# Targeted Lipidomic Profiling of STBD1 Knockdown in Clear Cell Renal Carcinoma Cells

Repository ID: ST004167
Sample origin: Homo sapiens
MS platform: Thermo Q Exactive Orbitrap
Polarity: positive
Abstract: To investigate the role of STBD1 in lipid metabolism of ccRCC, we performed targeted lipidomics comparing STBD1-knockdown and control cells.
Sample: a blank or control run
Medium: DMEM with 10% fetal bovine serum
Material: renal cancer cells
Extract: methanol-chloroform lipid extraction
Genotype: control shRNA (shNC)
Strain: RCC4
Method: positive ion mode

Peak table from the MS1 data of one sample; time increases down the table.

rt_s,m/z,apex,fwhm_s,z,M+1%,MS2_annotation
495,499.5211,5.9e5,8,1,34,
497,539.5137,6.7e5,6,-,-,
499,532.4703,6.9e5,8,1,45,
499,492.4776,4.7e5,8,1,37,Cer 32:1;O2; C32H63NO3 [M+H-H2O]+
500,536.1655,1.9e7,6,1,48,
500,584.5613,2.7e6,8,1,41,
500,766.5739,9.1e5,14,1,59,PC O-36:5; C44H80NO7P [M+H]+
500,519.1390,5.3e5,6,1,36,
502,732.5537,2.2e7,18,1,44,
502,754.5356,5.5e6,16,1,44,
502,466.5348,7.1e5,8,1,33,
502,762.5279,5.4e5,13,1,47,
502,770.5096,5.2e5,18,1,56,
502,739.5997,4.2e5,11,1,35,
503,822.5231,9.2e5,11,1,46,
505,782.5693,3.7e6,11,1,49,
505,804.5517,9.8e5,11,1,45,
506,722.5126,2.3e6,10,1,45,
506,586.4384,9.8e5,6,1,36,
506,687.5589,7.7e5,8,1,47,
506,577.5190,6.1e5,10,1,51,
508,790.5382,7.2e5,10,1,49,
508,788.5440,5.2e5,18,1,43,
510,722.5540,1.4e7,8,1,44,
510,700.5722,4.5e6,8,1,43,HexCer 34:1;O2; C40H77NO8 [M+H]+
510,808.5851,4.4e6,10,1,47,
510,682.5616,2.9e6,6,1,40,
510,830.5672,1.1e6,11,1,52,
510,558.4859,9.7e5,6,1,40,
510,520.5094,8.4e5,8,1,37,Cer 34:1;O2; C34H67NO3 [M+H-H2O]+
510,518.4933,7.6e5,6,1,39,
510,738.5279,7.4e5,8,1,58,
510,1454.1024,4.9e5,6,1,92,
510,536.5041,4.3e5,6,-,-,
511,748.5268,4.4e5,10,1,59,
511,538.5199,4.3e5,8,1,44,Cer 34:1;O2; C34H67NO3 [M+H]+
511,886.6225,4.2e5,6,1,49,
513,705.5905,7.9e6,10,1,45,C39H82N2O6P+
513,727.5725,3.3e6,8,1,41,
513,834.6010,1.1e6,10,1,60,PC 40:6; C48H84NO8P [M+H]+
515,758.5695,1.3e7,21,1,48,C42H81NO8P+
516,780.5514,3.1e6,22,1,52,C42H80NO8P [M+Na]+
516,848.5391,5.3e5,21,1,61,
518,690.5072,4.2e5,10,1,37,
519,540.5352,3.0e7,8,1,39,
519,629.5505,1.1e6,8,1,42,
519,562.5173,6.5e5,8,1,32,
521,740.5231,4.9e5,8,1,46,
523,806.5672,2.0e6,11,1,52,
524,605.3160,1.8e6,7,1,35,
524,716.5230,1.0e6,17,1,43,C39H75NO8P+
526,766.5385,1.2e6,10,1,49,C43H77NO8P+
527,814.5718,4.3e5,8,1,48,
529,843.5828,2.2e6,19,-,-,
529,792.5909,1.6e6,14,1,51,PC O-38:6; C46H82NO7P [M+H]+
529,720.5539,1.4e6,11,1,44,PC 31:0; C39H78NO8P [M+H]+
529,809.5888,1.1e6,11,-,-,
529,690.5439,9.0e5,11,1,34,PC O-30:1; C38H76NO7P [M+H]+
529,833.5530,4.9e5,19,-,-,
531,1528.2021,2.5e6,8,1,93,
531,1151.8990,1.6e6,9,2,128,
531,776.0980,7.4e5,14,1,47,
531,818.6032,6.3e5,9,1,73,
532,753.6133,3.5e8,8,1,45,
532,1506.2199,8.0e6,8,1,78,
532,784.5849,7.9e6,20,1,47,
532,1505.2143,1.1e6,8,-,-,
532,770.5096,5.0e5,9,1,44,
534,513.5371,8.0e7,6,1,37,
534,531.5476,4.6e7,6,1,34,
534,775.5948,3.4e7,12,1,42,
534,752.6074,2.2e7,9,-,-,
534,553.5296,1.9e7,8,1,35,
534,1084.0702,8.4e6,6,1,65,
534,1194.8180,6.7e6,8,1,90,
534,748.5277,5.5e6,8,1,48,
534,512.5310,5.0e6,6,-,-,
534,1306.1373,2.6e6,9,1,84,
534,530.5416,2.3e6,8,-,-,
534,774.5888,2.3e6,12,-,-,
534,271.3117,2.2e6,6,1,15,
534,495.5261,1.8e6,6,-,-,
534,791.5684,1.4e6,17,-,-,
534,1199.7727,1.3e6,6,1,66,
534,751.6008,1.1e6,9,-,-,
534,766.5739,9.8e5,8,1,51,PC O-36:5; C44H80NO7P [M+H]+
534,716.5587,9.2e5,11,1,52,
534,1083.0635,8.7e5,6,-,-,
534,632.6689,7.9e5,6,1,36,
534,575.5855,7.5e5,8,-,-,
534,618.6522,7.0e5,8,1,43,
534,1501.1267,6.9e5,6,1,68,
534,1528.7020,4.3e5,9,-,-,
535,746.5695,8.7e6,9,1,41,C41H80NO8P [M+H]+
535,692.5588,4.1e6,11,1,43,C38H79NO7P+
535,552.5233,1.4e6,8,-,-,
535,569.5039,5.5e5,8,1,60,
537,724.5695,2.5e6,8,1,35,
537,702.5876,2.2e6,8,1,35,
537,540.5352,1.1e6,8,-,-,
537,768.5503,1.0e6,14,1,49,
537,774.5439,8.9e5,8,1,38,
538,810.6002,2.4e6,12,1,54,C46H84NO8P [M+H]+
538,844.5870,9.7e5,19,1,24,
538,742.5377,7.9e5,9,1,62,
538,714.5414,5.2e5,14,1,50,C38H78NNaO7P+
540,629.5504,6.2e5,6,1,55,
540,832.5826,5.5e5,13,1,44,C46H84NO8P [M+Na]+
541,772.5850,3.1e6,13,1,49,C43H82NO8P [M+H]+
541,794.5674,7.9e5,16,1,46,C43H82NNaO8P+
544,766.5383,1.4e6,8,1,50,
549,711.5666,3.2e6,7,1,40,
549,718.5747,3.0e6,18,1,43,PC O-32:1; C40H80NO7P [M+H]+
549,768.5900,2.2e6,13,1,45,C44H82NO7P [M+H]+
549,790.5724,7.2e5,11,-,-,
551,794.6059,1.6e6,12,1,52,C46H84NO7P [M+H]+
551,740.5567,8.1e5,16,1,44,
551,816.5882,5.7e5,12,1,52,
553,605.5507,3.2e6,8,1,43,C39H74O5 [M+H-H2O]+
553,887.5624,7.5e5,8,1,49,
553,746.5104,7.3e5,8,1,51,
553,865.5805,6.8e5,8,1,50,
553,882.6069,5.3e5,8,1,48,
554,724.5277,4.4e6,8,1,43,
554,834.6010,1.7e6,10,1,48,C48H84NO8P [M+H]+
554,856.5832,5.7e5,8,1,49,
554,459.3024,5.6e5,7,-,-,
557,750.5434,2.7e6,8,1,48,
557,772.5264,5.4e5,15,1,45,C43H76NNaO7P+
561,731.6064,8.7e5,11,1,49,C41H84N2O6P+
562,766.5726,5.8e5,11,1,45,
562,631.5663,4.4e5,10,1,42,C41H76O5 [M+H-H2O]+
564,756.5515,4.1e6,8,1,43,
564,744.5901,1.9e6,17,1,48,
564,824.5386,6.6e5,8,1,52,
565,734.5695,1.8e7,9,1,46,
565,726.5429,8.3e5,8,1,53,
567,862.6321,1.7e6,9,1,58,C50H88NO8P [M+H]+
567,752.5585,1.0e6,9,1,46,C43H79NO7P+
567,700.5284,5.4e5,12,1,56,
567,812.5421,5.4e5,12,1,58,
567,1494.1480,5.0e5,11,1,101,
569,782.5668,1.8e7,14,1,47,
569,610.1841,1.2e7,6,1,57,
569,790.5589,4.4e6,11,1,48,
569,1520.1633,3.9e6,8,1,96,
569,1542.1461,2.0e6,8,1,95,
569,798.5406,1.2e6,14,1,50,
569,783.0690,8.5e5,11,1,24,
569,1162.3563,8.1e5,8,2,138,
570,760.5851,1.9e8,9,1,48,C42H82NO8P [M+H]+
570,850.5547,1.4e6,20,1,46,
570,605.5500,1.0e6,11,1,56,C39H73O4+
570,1542.6477,4.1e5,6,1,75,
572,1175.8676,8.5e5,8,1,45,
572,706.5732,5.2e5,12,1,50,
573,520.5089,8.2e6,6,1,39,Cer 34:1;O2; C34H67NO3 [M+H-H2O]+
573,538.5195,5.1e6,6,1,37,Cer 34:1;O2; C34H67NO3 [M+H]+
573,810.5990,4.3e6,9,1,42,
573,560.5013,3.6e6,8,1,34,
573,1546.1787,1.3e6,9,1,118,
573,494.5659,1.2e6,8,1,43,
573,538.5921,1.1e6,6,1,40,
573,1320.0823,6.0e5,6,1,104,
573,1176.3686,5.4e5,9,2,71,
575,786.6006,7.0e7,11,1,48,C44H85NO8P+
575,794.6301,1.2e6,8,1,56,
575,1568.1612,9.9e5,11,1,89,
575,795.5746,6.0e5,11,2,98,
575,832.5836,5.6e5,11,1,45,
576,808.5825,1.1e7,13,1,48,
576,836.6163,1.9e6,11,1,58,
576,750.5426,1.8e6,8,1,50,
576,770.6058,1.2e6,14,1,49,
576,816.6112,4.5e5,9,1,42,
578,876.5704,1.1e6,16,1,56,
578,824.5576,6.8e5,16,1,46,C44H84KNO8P+
579,612.5926,1.3e6,6,1,44,
579,732.5902,6.2e5,17,1,42,C41H82NO7P [M+H]+
583,750.5866,1.3e6,6,1,53,
583,728.6038,4.2e5,6,1,50,HexCer 36:1;O2; C42H81NO8 [M+H]+
584,726.5431,6.2e5,10,1,39,
586,740.5205,7.4e5,8,1,38,
586,834.5983,5.8e5,14,1,54,
586,748.5857,5.4e5,26,1,53,PC 33:0; C41H82NO8P [M+H]+
587,718.5385,4.6e6,10,1,44,
587,812.6166,1.7e6,14,1,52,PC 38:3; C46H86NO8P [M+H]+
587,1488.8915,4.6e5,6,1,95,
587,733.6223,4.5e5,10,1,55,C41H85N2O6P [M+H]+
587,1466.9104,4.5e5,8,1,104,
589,721.5070,2.1e6,8,-,-,
591,663.4539,6.6e7,6,1,47,
591,764.5742,5.0e7,6,1,55,
591,750.5586,2.3e7,8,1,53,
591,685.4356,1.1e7,9,1,48,
591,680.4803,9.6e6,6,1,46,
591,708.5150,7.7e6,8,1,59,
591,707.4913,6.7e6,8,-,-,
591,722.5289,5.3e6,8,1,50,
591,736.5429,4.3e6,8,1,53,
